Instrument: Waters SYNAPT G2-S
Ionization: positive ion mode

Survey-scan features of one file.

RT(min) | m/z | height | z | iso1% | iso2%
1.00 | 702.416 | 6.0e2 | - | - | -
1.00 | 485.302 | 3.4e2 | - | - | -
1.06 | 816.658 | 5.2e2 | - | - | -
1.06 | 839.625 | 5.0e2 | - | - | -
1.12 | 813.613 | 4.6e2 | - | - | -
1.34 | 145.101 | 6.9e3 | - | - | -
1.34 | 175.148 | 6.5e3 | - | - | -
1.34 | 267.210 | 6.0e3 | - | - | -
1.34 | 221.081 | 5.3e3 | - | - | -
1.34 | 445.292 | 5.2e3 | - | - | -
1.34 | 133.101 | 4.3e3 | - | - | -
1.34 | 135.117 | 4.2e3 | - | - | -
1.34 | 121.101 | 4.2e3 | - | - | -
1.34 | 159.117 | 4.1e3 | - | - | -
1.34 | 133.064 | 3.9e3 | - | - | -
1.34 | 213.163 | 3.7e3 | - | - | -
1.34 | 201.164 | 3.7e3 | - | - | -
1.34 | 161.132 | 3.1e3 | - | - | -
1.40 | 327.199 | 7.0e3 | - | - | -
1.40 | 339.288 | 6.5e3 | - | - | -
1.40 | 173.132 | 3.6e3 | - | - | -
1.40 | 131.085 | 3.3e3 | - | - | -
1.40 | 185.132 | 3.2e3 | - | - | -
1.40 | 187.148 | 3.0e3 | - | - | -
1.40 | 227.180 | 2.5e3 | - | - | -
1.48 | 109.101 | 3.6e3 | - | - | -
1.48 | 828.508 | 3.5e3 | - | - | -
1.48 | 289.141 | 2.9e3 | - | - | -
1.54 | 302.268 | 3.4e3 | - | - | -
1.54 | 347.183 | 3.3e3 | - | - | -
1.61 | 197.132 | 3.1e3 | - | - | -
1.69 | 253.194 | 2.3e3 | - | - | -
1.90 | 761.389 | 7.5e3 | - | - | -
1.90 | 459.278 | 3.1e3 | - | - | -
1.90 | 397.309 | 1.9e3 | - | - | -
1.98 | 644.373 | 5.7e3 | 1 | 27 | -
1.98 | 688.343 | 5.4e3 | - | - | -
1.98 | 119.060 | 2.9e3 | - | - | -
1.98 | 410.185 | 2.6e3 | - | - | -
1.98 | 530.301 | 2.4e3 | - | - | -
2.04 | 335.236 | 7.2e3 | 1 | 26 | -
2.04 | 126.022 | 7.0e3 | - | - | -
2.04 | 594.283 | 6.1e3 | - | - | -
2.04 | 321.130 | 5.9e3 | - | - | -
2.04 | 664.454 | 2.7e3 | - | - | -
2.10 | 721.503 | 6.8e3 | 1 | 54 | -
2.10 | 209.168 | 1.5e3 | - | - | -
2.10 | 361.200 | 1.2e3 | - | - | -
2.19 | 122.024 | 3.3e3 | - | - | -
2.19 | 106.029 | 2.1e3 | - | - | -
2.19 | 316.211 | 2.0e3 | - | - | -
2.19 | 379.303 | 1.6e3 | - | - | -
2.19 | 359.174 | 1.3e3 | - | - | -
2.19 | 285.220 | 1.1e3 | - | - | -
2.25 | 371.226 | 4.3e3 | - | - | -
2.25 | 415.252 | 4.3e3 | - | - | -
2.25 | 389.173 | 4.2e3 | - | - | -
2.25 | 376.258 | 3.7e3 | - | - | -
2.25 | 432.279 | 3.2e3 | - | - | -
2.25 | 417.260 | 3.0e3 | - | - | -
2.25 | 133.086 | 2.5e3 | - | - | -
2.25 | 414.214 | 2.4e3 | - | - | -
2.25 | 393.207 | 2.1e3 | - | - | -
2.25 | 366.163 | 2.0e3 | - | - | -
2.25 | 437.234 | 1.9e3 | - | - | -
2.25 | 434.311 | 1.8e3 | - | - | -
2.25 | 677.185 | 1.8e3 | - | - | -
2.25 | 486.501 | 1.7e3 | - | - | -
2.25 | 725.435 | 1.7e3 | - | - | -
2.25 | 755.536 | 1.6e3 | - | - | -
2.25 | 316.320 | 1.6e3 | - | - | -
2.25 | 485.357 | 1.5e3 | - | - | -
2.25 | 477.306 | 1.3e3 | - | - | -
2.25 | 741.525 | 1.1e3 | - | - | -
2.25 | 367.155 | 1.1e3 | - | - | -
2.25 | 285.334 | 1.1e3 | - | - | -
2.25 | 832.498 | 1.0e3 | - | - | -
2.25 | 221.138 | 9.8e2 | - | - | -
2.33 | 608.383 | 5.1e3 | - | - | -
2.33 | 650.166 | 4.1e3 | - | - | -
2.33 | 232.082 | 4.1e3 | - | - | -
2.33 | 564.355 | 4.0e3 | 1 | 41 | -
2.33 | 848.550 | 3.6e3 | 1 | 40 | -
2.33 | 849.503 | 3.0e3 | - | - | -
2.33 | 288.289 | 2.9e3 | - | - | -
2.33 | 154.050 | 2.7e3 | - | - | -
2.33 | 724.097 | 2.6e3 | - | - | -
2.33 | 792.542 | 2.2e3 | - | - | -
2.33 | 373.234 | 2.0e3 | - | - | -
2.33 | 652.163 | 1.9e3 | - | - | -
2.33 | 725.444 | 1.7e3 | - | - | -
2.33 | 550.339 | 1.6e3 | - | - | -
2.33 | 423.329 | 1.6e3 | - | - | -
2.33 | 767.537 | 1.5e3 | - | - | -
2.33 | 108.044 | 1.5e3 | - | - | -
2.33 | 168.065 | 1.2e3 | - | - | -
2.33 | 742.069 | 1.2e3 | - | - | -
2.33 | 119.035 | 1.2e3 | - | - | -
2.39 | 673.336 | 6.3e3 | - | - | -
2.39 | 717.362 | 4.7e3 | - | - | -
2.39 | 652.407 | 3.0e3 | - | - | -
2.39 | 696.434 | 2.7e3 | - | - | -
2.39 | 288.216 | 2.6e3 | - | - | -
2.39 | 167.118 | 2.6e3 | - | - | -
2.39 | 779.147 | 2.5e3 | - | - | -
2.39 | 484.381 | 2.4e3 | - | - | -
2.39 | 847.549 | 2.0e3 | - | - | -
2.39 | 848.537 | 1.8e3 | - | - | -
2.39 | 792.566 | 1.8e3 | - | - | -
2.39 | 704.513 | 1.6e3 | - | - | -
2.39 | 770.504 | 1.6e3 | - | - | -
2.39 | 594.367 | 1.6e3 | - | - | -
2.39 | 444.382 | 1.2e3 | - | - | -
2.39 | 707.129 | 1.2e3 | - | - | -
2.39 | 761.449 | 1.2e3 | - | - | -
2.39 | 667.142 | 1.0e3 | - | - | -
2.47 | 805.415 | 3.8e3 | - | - | -
2.47 | 849.441 | 3.7e3 | - | - | -
2.47 | 726.096 | 2.3e3 | - | - | -
2.47 | 579.235 | 2.1e3 | - | - | -
2.47 | 784.487 | 1.9e3 | - | - | -
2.47 | 628.176 | 1.9e3 | - | - | -
2.47 | 334.337 | 1.8e3 | - | - | -
2.47 | 825.552 | 1.8e3 | - | - | -
2.47 | 434.234 | 1.5e3 | - | - | -
2.47 | 781.144 | 1.5e3 | - | - | -
2.47 | 786.500 | 1.4e3 | - | - | -
2.47 | 796.583 | 1.2e3 | - | - | -
2.47 | 445.291 | 1.1e3 | - | - | -
2.47 | 435.204 | 1.0e3 | - | - | -
2.53 | 550.626 | 3.0e3 | - | - | -
2.53 | 554.311 | 2.3e3 | - | - | -
2.53 | 122.071 | 2.2e3 | - | - | -
2.53 | 303.108 | 2.2e3 | - | - | -
2.53 | 284.113 | 2.2e3 | - | - | -
2.53 | 634.194 | 2.0e3 | - | - | -
2.53 | 494.253 | 1.8e3 | - | - | -
2.53 | 580.309 | 1.8e3 | - | - | -
2.53 | 849.547 | 1.7e3 | - | - | -
2.53 | 710.120 | 1.6e3 | - | - | -
2.53 | 341.181 | 1.4e3 | - | - | -
2.53 | 483.217 | 1.2e3 | - | - | -
2.53 | 381.158 | 1.2e3 | - | - | -
2.53 | 748.536 | 1.1e3 | - | - | -
2.53 | 489.315 | 1.1e3 | - | - | -
2.53 | 495.258 | 1.1e3 | - | - | -
2.53 | 356.069 | 1.1e3 | - | - | -
2.53 | 346.310 | 9.7e2 | - | - | -
2.60 | 612.180 | 4.9e3 | 1 | 39 | -
2.60 | 472.340 | 3.4e3 | - | - | -
2.60 | 705.129 | 2.4e3 | 1 | 61 | -
2.60 | 688.196 | 1.3e3 | - | - | -
2.60 | 439.192 | 1.3e3 | - | - | -
2.60 | 296.294 | 1.3e3 | - | - | -
2.60 | 389.186 | 1.2e3 | - | - | -
2.60 | 633.404 | 1.2e3 | - | - | -
2.60 | 446.398 | 9.7e2 | - | - | -
2.60 | 175.148 | 8.3e2 | - | - | -
2.68 | 428.370 | 5.9e3 | 1 | 30 | -
2.68 | 413.264 | 4.1e3 | 1 | 29 | -
2.68 | 139.098 | 3.1e3 | - | - | -
2.68 | 754.535 | 2.8e3 | - | - | -
2.68 | 395.254 | 2.3e3 | - | - | -
2.68 | 178.077 | 1.8e3 | - | - | -
2.68 | 211.118 | 1.6e3 | - | - | -
2.68 | 780.148 | 1.4e3 | - | - | -
2.68 | 836.234 | 1.4e3 | - | - | -
2.68 | 772.578 | 1.3e3 | - | - | -
2.68 | 323.196 | 1.2e3 | - | - | -
2.68 | 734.560 | 1.2e3 | - | - | -
2.68 | 185.095 | 1.0e3 | - | - | -
2.68 | 503.105 | 9.7e2 | - | - | -
2.74 | 521.270 | 4.0e3 | - | - | -
2.74 | 502.257 | 3.9e3 | - | - | -
2.74 | 522.280 | 2.3e3 | - | - | -
2.74 | 769.555 | 2.2e3 | - | - | -
2.74 | 282.119 | 1.7e3 | - | - | -
2.74 | 446.324 | 1.6e3 | - | - | -
2.74 | 803.536 | 1.4e3 | - | - | -
2.74 | 646.333 | 1.2e3 | - | - | -
2.74 | 173.132 | 9.6e2 | - | - | -
2.74 | 201.163 | 8.6e2 | - | - | -
2.82 | 574.349 | 7.4e3 | 1 | 39 | -
2.82 | 398.324 | 4.7e3 | 1 | 28 | -
2.82 | 765.521 | 4.6e3 | - | - | -
2.82 | 211.147 | 2.9e3 | - | - | -
2.82 | 354.172 | 2.7e3 | - | - | -
2.82 | 368.188 | 2.3e3 | - | - | -
2.82 | 223.147 | 2.1e3 | - | - | -
2.82 | 514.305 | 2.1e3 | - | - | -
2.82 | 165.070 | 2.1e3 | - | - | -
2.82 | 152.061 | 2.0e3 | - | - | -
2.82 | 241.195 | 1.7e3 | - | - | -
2.82 | 237.162 | 1.7e3 | - | - | -
2.82 | 243.173 | 1.4e3 | - | - | -
2.82 | 806.504 | 1.4e3 | - | - | -
2.82 | 253.194 | 1.3e3 | - | - | -
2.82 | 209.171 | 1.3e3 | - | - | -
2.82 | 462.233 | 1.2e3 | - | - | -
2.82 | 142.077 | 1.2e3 | - | - | -
2.82 | 421.224 | 1.2e3 | - | - | -
2.82 | 239.178 | 1.1e3 | - | - | -
2.82 | 382.203 | 1.0e3 | - | - | -
2.82 | 129.069 | 9.8e2 | - | - | -
2.88 | 227.143 | 7.4e3 | 1 | 15 | -
2.88 | 518.231 | 6.6e3 | 1 | 31 | -
2.88 | 802.476 | 3.4e3 | 1 | 44 | -
2.88 | 352.156 | 3.3e3 | - | - | -
2.88 | 199.148 | 2.8e3 | - | - | -
2.88 | 141.069 | 2.7e3 | - | - | -
2.88 | 208.063 | 2.6e3 | - | - | -
2.88 | 411.228 | 2.6e3 | - | - | -
2.88 | 420.219 | 2.5e3 | - | - | -
2.88 | 295.204 | 2.5e3 | - | - | -
2.88 | 225.163 | 2.4e3 | - | - | -
2.88 | 366.171 | 2.4e3 | - | - | -
2.88 | 179.085 | 2.1e3 | - | - | -
2.88 | 241.157 | 2.1e3 | - | - | -
2.88 | 463.301 | 1.8e3 | - | - | -
2.88 | 804.486 | 1.7e3 | - | - | -
2.88 | 171.116 | 1.6e3 | - | - | -
2.88 | 309.257 | 1.4e3 | - | - | -
2.88 | 738.503 | 1.4e3 | - | - | -
2.88 | 181.100 | 1.3e3 | - | - | -
2.88 | 444.255 | 1.3e3 | - | - | -
2.88 | 143.030 | 1.2e3 | - | - | -
2.88 | 295.241 | 1.2e3 | - | - | -
2.88 | 702.299 | 1.2e3 | - | - | -
2.88 | 343.295 | 1.1e3 | - | - | -
2.97 | 612.304 | 6.5e3 | 1 | 36 | -
2.97 | 197.130 | 4.6e3 | - | - | -
2.97 | 466.284 | 2.6e3 | - | - | -
2.97 | 227.180 | 2.3e3 | - | - | -
2.97 | 596.333 | 2.2e3 | - | - | -
2.97 | 169.100 | 2.0e3 | - | - | -
2.97 | 372.309 | 1.6e3 | - | - | -
2.97 | 370.293 | 1.3e3 | - | - | -
2.97 | 799.522 | 1.1e3 | - | - | -
2.97 | 115.054 | 1.1e3 | - | - | -
2.97 | 277.193 | 9.8e2 | - | - | -
3.03 | 165.102 | 4.7e3 | - | - | -
3.03 | 169.133 | 3.1e3 | - | - | -
3.03 | 229.157 | 3.0e3 | - | - | -
3.03 | 666.139 | 2.9e3 | 1 | 39 | 79
3.03 | 125.071 | 2.4e3 | - | - | -
3.03 | 139.086 | 2.3e3 | - | - | -
3.03 | 823.531 | 2.2e3 | - | - | -
3.03 | 156.084 | 2.2e3 | - | - | -
3.03 | 143.084 | 2.0e3 | - | - | -
3.03 | 159.007 | 1.3e3 | - | - | -
3.03 | 393.209 | 1.2e3 | - | - | -
3.03 | 630.170 | 9.2e2 | - | - | -
3.09 | 289.032 | 5.0e3 | - | - | -
3.09 | 273.058 | 2.4e3 | - | - | -
3.09 | 181.170 | 1.3e3 | - | - | -
3.09 | 751.116 | 1.2e3 | - | - | -
3.09 | 437.234 | 1.1e3 | - | - | -
3.09 | 531.307 | 9.8e2 | - | - | -
3.17 | 751.229 | 1.9e3 | 1 | 51 | -
3.17 | 614.183 | 1.2e3 | - | - | -
3.17 | 212.237 | 9.4e2 | - | - | -
3.23 | 693.158 | 2.7e3 | - | - | -
3.23 | 707.128 | 1.1e3 | - | - | -
3.23 | 368.424 | 9.7e2 | - | - | -
3.23 | 543.262 | 9.2e2 | - | - | -
3.31 | 550.384 | 5.5e3 | 1 | 31 | -
3.31 | 552.400 | 4.4e3 | - | - | -
3.31 | 363.215 | 3.7e3 | - | - | -
3.31 | 822.544 | 1.7e3 | - | - | -
3.38 | 538.383 | 4.5e3 | 1 | 35 | -
3.38 | 503.251 | 3.2e3 | - | - | -
3.38 | 131.001 | 2.9e3 | - | - | -
3.38 | 531.245 | 2.0e3 | - | - | -
3.38 | 528.341 | 2.0e3 | - | - | -
3.38 | 617.347 | 1.5e3 | - | - | -
3.38 | 781.146 | 1.5e3 | - | - | -
3.38 | 663.457 | 1.3e3 | - | - | -
3.38 | 136.040 | 1.3e3 | - | - | -
3.38 | 588.341 | 1.2e3 | - | - | -
3.46 | 442.351 | 6.1e3 | 1 | 28 | -
3.46 | 450.265 | 3.7e3 | 1 | 33 | -
3.46 | 191.022 | 2.8e3 | - | - | -
3.46 | 532.322 | 2.7e3 | - | - | -
3.46 | 500.292 | 2.1e3 | - | - | -
3.46 | 533.325 | 2.1e3 | - | - | -
3.46 | 536.366 | 1.0e3 | - | - | -
3.46 | 452.277 | 9.8e2 | - | - | -
3.52 | 508.336 | 4.8e3 | - | - | -
3.52 | 515.312 | 4.3e3 | - | - | -
3.52 | 119.035 | 3.9e3 | - | - | -
3.52 | 125.000 | 3.6e3 | - | - | -
3.52 | 564.304 | 2.8e3 | - | - | -
3.52 | 440.336 | 2.8e3 | - | - | -
3.52 | 205.064 | 1.7e3 | - | - | -
3.52 | 594.305 | 1.6e3 | - | - | -
3.52 | 510.387 | 1.5e3 | - | - | -
3.52 | 267.646 | 1.4e3 | - | - | -
3.52 | 258.110 | 1.4e3 | - | - | -
3.52 | 527.316 | 1.4e3 | - | - | -
3.52 | 239.104 | 1.2e3 | - | - | -
3.52 | 503.105 | 1.2e3 | - | - | -
3.52 | 497.394 | 1.1e3 | - | - | -
3.52 | 217.104 | 1.0e3 | - | - | -
3.58 | 508.372 | 3.5e3 | - | - | -
3.58 | 599.436 | 3.1e3 | 1 | 39 | -
3.58 | 497.374 | 2.3e3 | - | - | -
3.58 | 558.251 | 2.0e3 | - | - | -
3.58 | 514.281 | 2.0e3 | - | - | -
3.58 | 591.196 | 1.9e3 | - | - | -
3.58 | 419.255 | 1.2e3 | - | - | -
3.58 | 497.186 | 9.8e2 | - | - | -
3.66 | 476.309 | 3.1e3 | - | - | -
3.66 | 416.335 | 2.9e3 | - | - | -
3.66 | 332.242 | 1.7e3 | - | - | -
3.66 | 619.269 | 1.3e3 | - | - | -
3.66 | 538.236 | 1.3e3 | - | - | -
3.66 | 497.145 | 1.2e3 | - | - | -
3.66 | 357.067 | 9.1e2 | - | - | -
3.73 | 482.358 | 7.5e3 | 1 | 27 | -
3.73 | 191.048 | 2.3e3 | - | - | -
3.73 | 414.319 | 2.1e3 | - | - | -
3.73 | 651.531 | 2.1e3 | - | - | -
3.73 | 386.275 | 1.9e3 | - | - | -
3.73 | 822.521 | 1.3e3 | - | - | -
3.73 | 215.140 | 1.3e3 | - | - | -
3.73 | 230.095 | 1.2e3 | - | - | -
3.73 | 120.081 | 1.0e3 | - | - | -
3.81 | 508.280 | 4.7e3 | - | - | -
3.81 | 468.306 | 4.4e3 | - | - | -
3.81 | 548.272 | 3.4e3 | - | - | -
3.81 | 625.513 | 3.2e3 | - | - | -
3.81 | 836.539 | 2.0e3 | - | - | -
3.81 | 245.149 | 2.0e3 | - | - | -
3.81 | 466.263 | 1.4e3 | - | - | -
3.81 | 812.540 | 1.3e3 | - | - | -
3.81 | 415.321 | 9.7e2 | - | - | -
3.87 | 195.113 | 6.9e3 | - | - | -
3.87 | 599.500 | 4.5e3 | 1 | 44 | 24
3.87 | 213.123 | 4.0e3 | - | - | -
3.87 | 808.507 | 2.3e3 | - | - | -
3.87 | 706.128 | 1.5e3 | - | - | -
3.87 | 551.629 | 1.4e3 | - | - | -
3.87 | 165.102 | 1.4e3 | - | - | -
3.87 | 309.219 | 1.1e3 | - | - | -
3.95 | 464.311 | 6.0e3 | 1 | 34 | -
3.95 | 462.296 | 4.9e3 | - | - | -
3.95 | 524.272 | 4.8e3 | 1 | 43 | -
3.95 | 103.955 | 1.2e3 | - | - | -
4.01 | 548.308 | 7.0e3 | 1 | 28 | -
4.01 | 822.533 | 6.5e3 | 1 | 36 | -
4.01 | 500.276 | 5.8e3 | - | - | -
4.01 | 343.044 | 4.7e3 | - | - | -
4.01 | 578.201 | 3.8e3 | - | - | -
4.01 | 556.280 | 3.6e3 | - | - | -
4.01 | 794.507 | 3.6e3 | 1 | 43 | -
4.01 | 558.232 | 3.5e3 | - | - | -
4.01 | 556.216 | 3.5e3 | - | - | -
4.01 | 538.230 | 3.3e3 | - | - | -
4.01 | 548.350 | 3.2e3 | - | - | -
4.01 | 506.261 | 2.7e3 | - | - | -
4.01 | 337.274 | 2.6e3 | - | - | -
4.01 | 612.293 | 2.4e3 | - | - | -
4.01 | 547.289 | 2.3e3 | - | - | -
4.01 | 602.202 | 2.2e3 | - | - | -
4.01 | 708.125 | 2.1e3 | - | - | -
4.01 | 592.257 | 2.1e3 | - | - | -
4.01 | 562.227 | 2.0e3 | - | - | -
4.01 | 632.234 | 1.3e3 | - | - | -
4.01 | 568.261 | 1.2e3 | - | - | -
4.01 | 481.229 | 1.2e3 | - | - | -
4.01 | 751.117 | 1.1e3 | - | - | -
4.08 | 499.219 | 7.5e3 | 1 | 34 | -
4.08 | 483.246 | 6.8e3 | 1 | 52 | -
4.08 | 516.302 | 6.6e3 | 1 | 32 | -
4.08 | 530.201 | 5.8e3 | - | - | -
4.08 | 828.548 | 4.8e3 | 1 | 59 | 37
4.08 | 527.091 | 4.7e3 | - | - | -
4.08 | 516.245 | 4.7e3 | 1 | 34 | -
4.08 | 818.505 | 4.2e3 | 1 | 49 | -
4.08 | 501.233 | 4.0e3 | - | - | -
4.08 | 514.228 | 3.7e3 | - | - | -
4.08 | 824.551 | 3.5e3 | 1 | 51 | -
4.08 | 305.013 | 3.1e3 | - | - | -
4.08 | 267.058 | 2.9e3 | - | - | -
4.08 | 114.066 | 2.7e3 | - | - | -
4.08 | 460.281 | 2.1e3 | - | - | -
4.08 | 431.275 | 2.1e3 | - | - | -
4.08 | 288.216 | 1.9e3 | - | - | -
4.08 | 710.119 | 1.7e3 | - | - | -
4.08 | 537.163 | 1.6e3 | - | - | -
4.08 | 586.230 | 1.5e3 | - | - | -
4.08 | 634.191 | 1.3e3 | - | - | -
4.08 | 554.306 | 1.2e3 | - | - | -
4.16 | 547.219 | 6.3e3 | 1 | 28 | -
4.16 | 487.277 | 5.7e3 | - | - | -
4.16 | 503.252 | 5.5e3 | - | - | -
4.16 | 523.219 | 5.2e3 | - | - | -
4.16 | 531.245 | 4.4e3 | - | - | -
4.16 | 507.245 | 4.3e3 | - | - | -
4.16 | 540.280 | 4.2e3 | - | - | -
